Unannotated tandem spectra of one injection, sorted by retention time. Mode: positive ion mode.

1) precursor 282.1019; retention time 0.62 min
86.095, int 36
129.103, int 24
130.085, int 20
132.104, int 100
133.032, int 18
135.031, int 18
136.073, int 21
152.057, int 94
154.077, int 28
237.223, int 23
246.076, int 22
262.128, int 36
263.128, int 20
264.157, int 22

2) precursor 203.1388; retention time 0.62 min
86.094, int 100
102.053, int 6
138.053, int 29
144.061, int 16
155.972, int 9
158.116, int 6
172.048, int 6
172.107, int 6
173.122, int 7
173.975, int 6
175.121, int 14
186.076, int 21
187.078, int 6
203.137, int 59

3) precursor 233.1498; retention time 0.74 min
84.079, int 12
86.095, int 100
104.053, int 8
115.051, int 14
118.083, int 9
120.063, int 19
129.100, int 9
136.077, int 11
147.114, int 10
161.086, int 16
175.105, int 16
215.101, int 9
215.139, int 21
233.150, int 100

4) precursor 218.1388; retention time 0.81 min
84.077, int 14
102.029, int 14
131.087, int 14
138.046, int 15
143.113, int 18
147.110, int 44
151.120, int 15
157.128, int 16
158.063, int 14
174.132, int 16
186.127, int 17
200.128, int 21
201.126, int 16
218.140, int 100

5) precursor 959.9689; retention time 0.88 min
152.054, int 11
159.026, int 8
174.026, int 8
185.942, int 10
294.191, int 8
306.080, int 14
316.124, int 8
347.186, int 11
408.229, int 9
573.008, int 10
670.022, int 9
922.029, int 13
957.998, int 50
959.962, int 100

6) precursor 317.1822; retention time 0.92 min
86.095, int 75
126.089, int 49
129.105, int 51
130.055, int 49
157.054, int 51
204.096, int 71
217.120, int 67
221.113, int 86
229.071, int 70
258.148, int 51
280.116, int 57
301.152, int 55
306.688, int 50
315.179, int 100

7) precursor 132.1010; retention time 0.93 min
84.964, int 5
86.053, int 3
86.094, int 87
87.023, int 2
90.052, int 2
97.027, int 3
99.039, int 3
105.062, int 2
108.087, int 3
116.059, int 3
129.032, int 4
130.090, int 3
132.100, int 100

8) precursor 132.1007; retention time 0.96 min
84.957, int 6
86.094, int 63
87.038, int 3
87.099, int 5
88.019, int 2
113.051, int 2
132.100, int 100

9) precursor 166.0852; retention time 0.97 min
84.959, int 3
107.049, int 3
120.079, int 100
121.083, int 12
125.984, int 5
131.051, int 3
149.059, int 8
151.094, int 4
166.086, int 88

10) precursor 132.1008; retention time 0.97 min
84.076, int 4
84.956, int 14
86.058, int 5
86.094, int 100
87.096, int 8
88.031, int 4
91.058, int 7
102.050, int 4
108.912, int 5
132.100, int 81

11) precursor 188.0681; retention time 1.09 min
86.094, int 25
97.964, int 5
102.088, int 5
118.086, int 5
128.936, int 5
142.121, int 10
143.110, int 6
148.099, int 5
153.039, int 6
159.082, int 8
166.024, int 8
173.115, int 6
182.993, int 5
188.068, int 100

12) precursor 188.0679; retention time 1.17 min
86.096, int 11
129.101, int 8
141.071, int 5
141.107, int 6
144.086, int 5
147.110, int 4
159.971, int 6
172.095, int 4
173.114, int 5
175.117, int 6
179.023, int 5
179.097, int 5
185.033, int 4
188.067, int 100

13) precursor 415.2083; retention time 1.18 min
126.053, int 19
127.057, int 10
127.090, int 9
137.046, int 48
138.052, int 18
144.065, int 30
166.089, int 9
186.076, int 14
187.108, int 16
204.086, int 100
250.130, int 73
369.119, int 15
387.116, int 9
413.211, int 9

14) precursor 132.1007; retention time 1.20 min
84.957, int 6
86.095, int 100
87.099, int 8
95.047, int 6
99.019, int 7
103.052, int 65
104.057, int 17
113.964, int 3
132.100, int 74

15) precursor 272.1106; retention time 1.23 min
102.087, int 5
120.080, int 11
146.943, int 5
157.094, int 5
159.026, int 9
166.086, int 5
173.090, int 6
197.135, int 5
216.098, int 5
226.113, int 7
241.080, int 11
253.141, int 8
264.920, int 7
272.111, int 100

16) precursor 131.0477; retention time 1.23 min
84.958, int 13
85.027, int 3
86.094, int 12
102.968, int 2
103.016, int 4
103.052, int 100
105.041, int 3
129.007, int 5
131.050, int 32

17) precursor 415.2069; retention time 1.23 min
120.080, int 8
126.053, int 20
137.043, int 21
138.052, int 16
144.063, int 24
166.084, int 7
186.075, int 30
187.108, int 4
204.086, int 100
250.128, int 90
251.129, int 10
253.090, int 5
369.109, int 6
413.202, int 6

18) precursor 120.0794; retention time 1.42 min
81.030, int 5
84.960, int 2
93.018, int 6
120.079, int 100

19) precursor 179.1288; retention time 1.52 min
84.076, int 16
86.093, int 100
111.090, int 11
129.102, int 11
132.097, int 17
136.042, int 10
139.996, int 12
143.072, int 10
147.114, int 32
157.967, int 10
159.946, int 13
162.072, int 15
167.014, int 13
179.128, int 37

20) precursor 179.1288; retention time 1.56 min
84.073, int 11
86.095, int 94
110.071, int 13
111.093, int 11
129.099, int 24
130.087, int 22
132.098, int 25
134.993, int 11
147.114, int 39
155.065, int 14
165.141, int 13
172.122, int 11
175.119, int 21
179.129, int 100

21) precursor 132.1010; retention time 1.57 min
84.079, int 3
86.094, int 81
87.098, int 8
90.083, int 2
90.940, int 3
103.061, int 4
104.006, int 2
108.046, int 4
113.935, int 2
113.961, int 2
116.030, int 2
121.023, int 2
129.103, int 2
132.101, int 100

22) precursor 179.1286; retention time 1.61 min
84.078, int 27
85.026, int 8
86.094, int 100
101.103, int 10
129.096, int 12
132.076, int 15
139.961, int 12
147.113, int 30
148.116, int 17
152.089, int 9
158.010, int 9
163.097, int 11
170.028, int 11
179.130, int 58

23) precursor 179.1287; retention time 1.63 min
84.079, int 27
85.066, int 6
86.094, int 100
119.047, int 7
129.050, int 5
129.102, int 8
130.088, int 6
130.105, int 7
147.111, int 16
154.072, int 3
156.109, int 4
156.126, int 9
158.005, int 4
179.128, int 82

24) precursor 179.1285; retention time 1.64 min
84.079, int 11
86.094, int 100
127.037, int 3
129.099, int 15
130.063, int 4
130.084, int 8
131.084, int 4
147.112, int 29
148.115, int 4
155.931, int 3
159.096, int 3
163.133, int 3
175.118, int 7
179.127, int 90

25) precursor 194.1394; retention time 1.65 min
84.078, int 13
86.094, int 100
119.067, int 4
129.106, int 6
135.044, int 14
147.111, int 6
158.099, int 5
163.113, int 6
164.983, int 7
172.120, int 5
173.985, int 7
175.119, int 30
185.161, int 10
194.138, int 60

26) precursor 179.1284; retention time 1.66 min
84.077, int 21
86.094, int 100
98.975, int 5
118.940, int 4
119.048, int 7
120.081, int 5
129.100, int 14
130.084, int 24
130.105, int 5
132.108, int 6
133.087, int 5
147.112, int 24
148.113, int 5
179.128, int 90

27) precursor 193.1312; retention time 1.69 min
84.077, int 9
86.095, int 100
87.096, int 11
115.087, int 12
120.079, int 11
123.063, int 9
130.096, int 8
135.041, int 11
147.113, int 8
158.100, int 12
175.118, int 35
176.124, int 10
183.119, int 10
193.132, int 72

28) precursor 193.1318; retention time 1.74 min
83.058, int 7
84.079, int 8
86.094, int 100
112.087, int 13
116.067, int 7
132.102, int 6
135.045, int 8
136.077, int 5
157.106, int 6
158.097, int 5
170.125, int 5
175.118, int 53
185.101, int 5
193.132, int 56

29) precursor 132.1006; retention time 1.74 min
86.095, int 100
90.055, int 9
104.010, int 4
113.965, int 4
132.100, int 87

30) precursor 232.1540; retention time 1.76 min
84.077, int 7
85.026, int 36
86.093, int 12
110.069, int 4
120.080, int 10
129.101, int 12
130.066, int 4
136.083, int 5
147.113, int 5
173.084, int 12
175.120, int 6
186.079, int 4
223.109, int 6
232.155, int 100

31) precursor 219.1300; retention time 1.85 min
86.095, int 52
110.070, int 26
116.067, int 6
132.104, int 9
156.075, int 100
157.133, int 62
163.105, int 5
166.059, int 5
175.117, int 6
185.127, int 13
197.106, int 10
202.105, int 8
209.108, int 5
219.134, int 34

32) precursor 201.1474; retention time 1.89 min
84.079, int 5
86.094, int 100
87.097, int 3
98.974, int 3
116.069, int 13
156.115, int 4
156.138, int 3
158.093, int 4
175.119, int 39
176.121, int 6
177.118, int 4
184.100, int 3
199.182, int 4
201.148, int 65

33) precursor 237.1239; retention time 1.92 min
86.094, int 21
88.038, int 5
116.068, int 6
120.079, int 50
121.084, int 6
129.103, int 23
130.096, int 5
147.114, int 11
166.086, int 100
167.089, int 9
177.106, int 4
191.120, int 12
201.127, int 7
237.125, int 73

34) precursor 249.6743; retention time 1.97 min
84.079, int 3
86.094, int 100
87.098, int 4
112.085, int 3
116.069, int 5
120.078, int 2
140.080, int 4
158.092, int 4
175.119, int 42
176.119, int 4
199.181, int 79
200.184, int 10
227.176, int 32
228.177, int 6

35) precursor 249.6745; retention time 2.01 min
84.078, int 12
86.095, int 100
110.070, int 13
144.082, int 11
158.095, int 12
159.089, int 10
168.079, int 10
175.119, int 22
199.181, int 50
214.084, int 10
227.177, int 15
231.112, int 11
232.092, int 23
248.103, int 11

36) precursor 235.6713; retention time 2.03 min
84.078, int 18
86.094, int 100
120.079, int 9
129.101, int 14
130.088, int 11
147.112, int 22
157.134, int 15
175.117, int 8
183.148, int 6
185.132, int 6
199.179, int 53
200.184, int 5
226.158, int 7
227.177, int 26

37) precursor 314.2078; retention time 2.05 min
86.094, int 19
116.069, int 6
129.100, int 6
169.136, int 5
173.126, int 8
175.120, int 5
197.128, int 10
215.140, int 100
216.144, int 11
229.156, int 6
272.169, int 5
297.683, int 12
298.184, int 5
314.208, int 80

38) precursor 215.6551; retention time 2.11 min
84.079, int 45
86.094, int 100
101.106, int 10
115.034, int 10
129.100, int 80
130.083, int 37
143.116, int 76
144.075, int 17
147.110, int 69
154.126, int 13
159.093, int 14
171.115, int 15
187.140, int 15
214.139, int 20

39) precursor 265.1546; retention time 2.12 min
86.094, int 7
104.051, int 4
118.085, int 2
120.079, int 100
121.083, int 11
175.118, int 3
219.149, int 3
265.156, int 51

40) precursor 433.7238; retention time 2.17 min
86.094, int 67
110.070, int 17
129.103, int 13
132.100, int 37
185.128, int 11
189.124, int 30
219.133, int 12
347.184, int 13
348.164, int 11
424.717, int 41
425.218, int 20
431.248, int 32
432.215, int 12
433.725, int 100

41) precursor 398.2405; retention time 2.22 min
86.094, int 88
136.075, int 12
141.099, int 11
169.096, int 16
175.119, int 24
199.181, int 81
200.181, int 13
215.140, int 11
227.175, int 100
285.155, int 22
298.212, int 19
384.190, int 29
396.213, int 14
398.241, int 45

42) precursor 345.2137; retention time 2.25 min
86.095, int 55
116.069, int 27
136.074, int 19
141.101, int 34
169.097, int 17
183.113, int 25
186.124, int 68
200.139, int 100
201.124, int 39
214.117, int 99
228.135, int 77
229.119, int 36
328.184, int 19
345.215, int 78

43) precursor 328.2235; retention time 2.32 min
86.094, int 10
116.070, int 4
120.079, int 3
129.101, int 4
136.076, int 3
169.132, int 4
183.151, int 4
197.129, int 11
211.143, int 5
215.140, int 64
216.143, int 8
229.155, int 88
230.158, int 17
328.224, int 100

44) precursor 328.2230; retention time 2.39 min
86.094, int 10
116.070, int 4
120.079, int 2
136.076, int 5
169.133, int 3
183.149, int 5
197.130, int 3
211.144, int 10
212.147, int 2
213.159, int 11
215.139, int 66
216.142, int 6
229.155, int 11
328.224, int 100

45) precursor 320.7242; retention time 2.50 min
84.079, int 19
86.094, int 61
120.078, int 21
121.084, int 11
129.102, int 23
130.090, int 12
143.117, int 100
147.110, int 23
171.111, int 48
173.131, int 15
183.153, int 16
244.166, int 53
245.170, int 13
320.724, int 27

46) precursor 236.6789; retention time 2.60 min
84.077, int 80
85.062, int 12
86.094, int 90
110.075, int 13
120.079, int 16
129.100, int 100
130.065, int 12
149.008, int 13
151.037, int 13
164.110, int 12
175.112, int 21
181.172, int 12
198.169, int 12
213.140, int 19

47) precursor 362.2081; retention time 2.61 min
86.093, int 3
100.074, int 4
116.069, int 17
120.079, int 39
201.139, int 6
202.123, int 3
230.117, int 9
247.144, int 53
248.147, int 9
263.139, int 38
264.141, int 4
345.180, int 4
360.195, int 5
362.208, int 100

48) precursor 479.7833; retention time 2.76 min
86.094, int 59
120.079, int 39
129.101, int 17
136.075, int 31
169.100, int 14
185.163, int 48
187.143, int 14
201.124, int 22
213.161, int 59
215.142, int 22
300.154, int 16
477.266, int 29
478.237, int 27
479.782, int 100

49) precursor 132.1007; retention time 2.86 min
86.094, int 100
87.097, int 6
90.053, int 6
90.947, int 6
113.965, int 6
132.101, int 99

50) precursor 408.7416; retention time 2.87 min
86.094, int 60
120.079, int 24
131.116, int 24
136.074, int 13
175.087, int 17
175.118, int 14
215.141, int 15
242.150, int 94
243.138, int 22
389.165, int 17
389.219, int 20
407.173, int 30
407.233, int 18
408.741, int 100

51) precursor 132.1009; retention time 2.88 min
85.927, int 7
86.094, int 88
88.012, int 5
90.052, int 19
113.956, int 4
124.984, int 5
132.101, int 100

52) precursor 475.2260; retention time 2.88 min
86.095, int 23
120.079, int 13
129.103, int 7
136.074, int 15
171.075, int 6
215.136, int 8
219.082, int 10
229.120, int 6
229.155, int 100
230.159, int 9
472.260, int 11
473.276, int 9
473.306, int 8
475.222, int 19

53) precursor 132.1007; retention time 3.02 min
86.094, int 79
90.053, int 5
90.948, int 4
102.086, int 2
113.964, int 4
122.017, int 2
132.101, int 100

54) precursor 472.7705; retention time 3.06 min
86.095, int 21
101.069, int 7
120.079, int 4
175.120, int 5
215.114, int 4
229.155, int 9
232.140, int 4
242.149, int 15
352.200, int 6
370.209, int 9
408.741, int 11
428.262, int 31
429.264, int 8
472.770, int 100

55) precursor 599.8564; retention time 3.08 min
86.094, int 8
120.079, int 23
129.103, int 6
136.076, int 7
143.117, int 11
215.142, int 5
229.156, int 16
255.145, int 8
441.267, int 17
441.769, int 6
597.334, int 6
597.857, int 6
598.320, int 8
599.857, int 100

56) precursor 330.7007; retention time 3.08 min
86.095, int 86
110.068, int 23
120.079, int 69
128.099, int 28
173.091, int 23
175.118, int 39
213.164, int 24
269.190, int 22
271.180, int 56
272.174, int 100
273.177, int 24
306.830, int 26
312.688, int 92
313.194, int 41

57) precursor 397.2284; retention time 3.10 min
86.095, int 24
120.079, int 100
121.083, int 13
129.102, int 12
143.117, int 89
157.098, int 14
171.113, int 58
173.130, int 29
185.091, int 17
201.124, int 11
229.155, int 13
343.875, int 23
392.742, int 11
397.228, int 13

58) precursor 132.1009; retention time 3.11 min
86.094, int 97
90.053, int 2
90.947, int 2
113.959, int 2
114.066, int 3
122.015, int 2
128.998, int 3
132.101, int 100

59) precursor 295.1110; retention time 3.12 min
84.077, int 8
85.007, int 10
86.094, int 7
102.036, int 28
104.032, int 5
120.079, int 36
146.095, int 6
154.124, int 15
166.087, int 14
167.091, int 5
182.117, int 27
206.062, int 21
276.144, int 9
295.112, int 100

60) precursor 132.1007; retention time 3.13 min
86.094, int 100
87.024, int 3
87.098, int 6
113.963, int 7
113.992, int 3
132.101, int 92

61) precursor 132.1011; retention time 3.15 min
85.008, int 3
86.094, int 100
87.097, int 3
90.052, int 7
90.944, int 2
95.051, int 4
113.962, int 5
122.067, int 2
132.100, int 82

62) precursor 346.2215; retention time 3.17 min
86.094, int 82
116.068, int 10
120.078, int 33
129.099, int 15
136.076, int 25
187.072, int 24
199.179, int 10
203.125, int 12
227.179, int 19
287.152, int 11
311.701, int 14
328.155, int 10
344.211, int 20
346.221, int 100

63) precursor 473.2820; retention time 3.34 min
86.094, int 99
120.079, int 100
121.086, int 28
129.102, int 50
147.115, int 29
171.109, int 44
199.180, int 63
201.126, int 36
229.119, int 27
314.694, int 28
388.229, int 33
471.276, int 47
471.764, int 31
473.278, int 56

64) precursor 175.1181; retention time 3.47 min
84.079, int 12
106.989, int 8
112.087, int 8
113.060, int 9
114.074, int 10
116.067, int 28
116.974, int 11
130.088, int 18
131.048, int 10
133.928, int 12
158.093, int 13
159.076, int 100
165.123, int 12
175.115, int 82

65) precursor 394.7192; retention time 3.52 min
84.042, int 44
84.078, int 24
86.094, int 70
120.079, int 100
201.126, int 27
213.123, int 49
233.161, int 42
242.155, int 26
261.161, int 47
272.159, int 36
357.171, int 25
392.245, int 27
392.737, int 23
393.205, int 22

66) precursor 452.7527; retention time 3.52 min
86.093, int 59
102.055, int 25
120.079, int 34
129.103, int 42
136.075, int 87
145.099, int 36
173.127, int 100
175.116, int 39
201.122, int 83
215.142, int 35
229.154, int 84
433.228, int 26
451.222, int 64
452.755, int 39

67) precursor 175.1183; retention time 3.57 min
115.084, int 11
116.069, int 9
117.075, int 7
118.085, int 11
124.027, int 9
130.097, int 8
146.060, int 7
147.113, int 12
151.101, int 13
155.980, int 8
156.063, int 8
159.075, int 100
160.079, int 7
175.122, int 88

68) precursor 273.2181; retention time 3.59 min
86.095, int 100
128.085, int 8
130.085, int 9
142.065, int 8
160.133, int 61
161.135, int 17
168.138, int 9
173.070, int 8
214.105, int 7
220.084, int 8
231.081, int 7
237.162, int 12
255.164, int 8
273.220, int 62

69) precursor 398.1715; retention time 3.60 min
120.081, int 5
130.066, int 8
136.071, int 4
143.117, int 6
158.063, int 6
199.125, int 4
209.109, int 5
213.122, int 16
227.118, int 100
228.120, int 11
255.112, int 42
256.115, int 6
283.109, int 42
398.173, int 94

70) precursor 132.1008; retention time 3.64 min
86.094, int 91
87.098, int 3
90.052, int 8
113.961, int 5
116.037, int 2
116.064, int 3
132.102, int 100

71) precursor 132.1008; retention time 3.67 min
85.026, int 2
85.045, int 1
86.094, int 47
90.053, int 3
90.907, int 2
100.941, int 1
108.073, int 2
112.011, int 2
112.026, int 2
113.963, int 3
120.025, int 2
121.032, int 1
123.964, int 1
132.101, int 100

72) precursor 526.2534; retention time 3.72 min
86.095, int 29
110.069, int 11
120.082, int 20
129.100, int 12
132.102, int 11
133.030, int 12
136.077, int 15
150.057, int 100
201.121, int 13
217.133, int 16
229.153, int 11
279.234, int 11
523.818, int 11
524.292, int 14

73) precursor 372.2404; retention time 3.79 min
85.026, int 9
86.094, int 43
120.083, int 10
123.043, int 10
144.078, int 15
160.136, int 9
173.135, int 10
175.113, int 13
193.120, int 10
215.137, int 20
353.238, int 15
370.173, int 17
370.234, int 13
372.236, int 100

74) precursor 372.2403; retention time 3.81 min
86.096, int 22
121.098, int 10
126.090, int 12
143.119, int 11
145.100, int 12
175.109, int 13
193.120, int 20
215.133, int 12
243.119, int 16
272.140, int 10
340.806, int 12
353.247, int 15
370.210, int 10
372.239, int 100

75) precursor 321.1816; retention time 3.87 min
108.080, int 22
109.071, int 14
120.079, int 20
126.088, int 16
150.088, int 58
166.088, int 17
168.098, int 37
178.086, int 38
196.098, int 33
275.172, int 21
293.175, int 17
303.171, int 100
319.165, int 17
321.184, int 66

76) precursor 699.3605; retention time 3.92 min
86.095, int 51
129.101, int 40
175.122, int 28
215.141, int 49
235.118, int 22
245.129, int 31
261.162, int 26
270.140, int 25
528.288, int 24
584.810, int 24
666.361, int 49
696.670, int 27
697.365, int 40
699.353, int 100

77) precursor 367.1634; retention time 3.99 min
120.078, int 10
130.061, int 9
165.119, int 7
169.100, int 12
173.120, int 10
175.159, int 8
197.132, int 8
244.159, int 7
270.109, int 58
273.178, int 11
279.092, int 7
365.134, int 11
365.209, int 29
367.164, int 100

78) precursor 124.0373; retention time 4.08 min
99.944, int 6
124.038, int 100

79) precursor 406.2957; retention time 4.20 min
86.090, int 3
119.084, int 5
147.117, int 3
159.120, int 6
161.136, int 3
177.126, int 3
199.146, int 3
353.248, int 3
370.279, int 3
388.285, int 15
389.283, int 3
404.174, int 3
404.251, int 4
406.296, int 100

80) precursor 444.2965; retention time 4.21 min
86.096, int 16
91.051, int 8
101.069, int 8
223.169, int 8
241.109, int 7
253.101, int 6
284.167, int 7
353.103, int 7
375.176, int 6
407.202, int 7
426.287, int 8
441.250, int 9
442.230, int 10
444.296, int 100

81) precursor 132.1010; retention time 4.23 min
86.094, int 46
88.035, int 8
113.958, int 16
116.032, int 5
132.101, int 100

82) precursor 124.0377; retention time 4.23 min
78.031, int 6
80.057, int 5
124.038, int 100

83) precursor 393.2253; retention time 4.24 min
86.096, int 12
127.060, int 5
149.095, int 7
151.117, int 5
253.135, int 5
337.148, int 5
355.259, int 7
373.271, int 9
375.218, int 11
376.219, int 7
377.213, int 7
391.216, int 11
391.281, int 5
393.226, int 100

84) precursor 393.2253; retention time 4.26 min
133.097, int 7
145.049, int 8
147.088, int 6
149.021, int 10
179.141, int 6
227.058, int 6
293.209, int 9
348.220, int 7
357.198, int 9
375.214, int 23
376.213, int 8
391.170, int 17
391.243, int 10
393.227, int 100

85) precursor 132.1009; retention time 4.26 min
86.095, int 92
87.093, int 10
88.011, int 8
90.052, int 7
100.943, int 6
108.988, int 8
112.014, int 5
116.064, int 5
132.100, int 100

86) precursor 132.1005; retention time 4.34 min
86.094, int 100
90.054, int 15
113.962, int 33
132.100, int 90

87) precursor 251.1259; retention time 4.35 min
86.094, int 7
103.076, int 8
126.128, int 6
162.124, int 9
186.089, int 12
191.092, int 8
196.118, int 6
204.063, int 9
227.176, int 11
229.142, int 8
232.102, int 9
245.948, int 7
246.964, int 8
251.127, int 100

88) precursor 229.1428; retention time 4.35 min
98.088, int 13
121.102, int 16
123.111, int 22
131.085, int 20
137.066, int 13
141.097, int 17
159.116, int 13
165.117, int 13
186.961, int 13
188.188, int 15
193.123, int 15
216.070, int 19
217.088, int 21
229.139, int 100

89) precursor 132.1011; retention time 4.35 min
86.095, int 100
90.946, int 5
108.987, int 6
113.965, int 22
121.964, int 5
132.104, int 33

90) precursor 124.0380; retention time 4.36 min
80.046, int 17
90.945, int 7
99.947, int 5
117.956, int 7
124.040, int 100

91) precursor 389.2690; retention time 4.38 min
157.101, int 7
169.103, int 7
183.117, int 7
197.132, int 8
199.151, int 7
211.148, int 11
245.154, int 6
335.238, int 24
353.248, int 71
354.250, int 17
371.259, int 100
372.261, int 19
373.268, int 6
389.270, int 92

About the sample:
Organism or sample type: Mus musculus
Acquired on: maXis
Study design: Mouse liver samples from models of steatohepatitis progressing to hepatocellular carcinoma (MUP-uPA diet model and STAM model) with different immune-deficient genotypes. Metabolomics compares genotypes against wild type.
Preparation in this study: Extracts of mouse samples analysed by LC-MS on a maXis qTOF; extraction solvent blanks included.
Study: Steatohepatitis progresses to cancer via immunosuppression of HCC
